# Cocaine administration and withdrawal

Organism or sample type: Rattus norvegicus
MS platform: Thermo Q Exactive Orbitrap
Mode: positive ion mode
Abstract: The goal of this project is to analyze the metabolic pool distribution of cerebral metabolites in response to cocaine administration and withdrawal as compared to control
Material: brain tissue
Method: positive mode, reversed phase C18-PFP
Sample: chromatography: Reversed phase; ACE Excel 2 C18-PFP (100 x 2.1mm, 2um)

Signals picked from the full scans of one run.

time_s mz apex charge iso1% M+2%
264 585.0 3.8e4 - - -
264 869.3 3.7e4 - - -
264 231.1 3.7e4 - - -
264 453.3 3.6e4 - - -
264 860.0 3.4e4 - - -
264 886.0 3.4e4 - - -
264 933.3 3.4e4 1 52 -
264 991.2 3.2e4 1 67 -
264 997.5 2.9e4 - - -
264 931.9 2.9e4 - - -
264 447.6 2.7e4 - - -
264 242.0 1.1e5 - - -
264 909.2 8.2e4 1 43 -
264 988.7 7.0e4 - - -
264 454.4 6.7e4 1 34 -
264 591.9 4.7e4 - - -
264 994.7 4.5e4 - - -
264 927.2 4.2e4 1 87 -
264 856.2 4.2e4 - - -
264 922.8 3.9e4 1 74 -
264 932.4 2.9e4 - - -
264 827.2 2.8e4 - - -
265 464.1 4.4e4 - - -
265 594.0 4.3e4 - - -
265 919.5 4.0e4 - - -
265 600.1 3.6e4 1 36 -
265 458.9 3.6e4 - - -
265 917.1 3.1e4 - - -
265 611.1 1.1e5 - - -
265 104.2 6.0e4 - - -
265 330.1 5.7e4 - - -
265 462.7 4.5e4 - - -
265 90.2 1.1e5 - - -
265 907.1 2.6e4 1 75 -
266 474.0 7.1e4 - - -
266 627.5 5.7e4 - - -
266 620.1 5.0e4 - - -
266 475.2 4.0e4 - - -
266 461.0 3.3e4 - - -
266 465.3 3.0e4 - - -
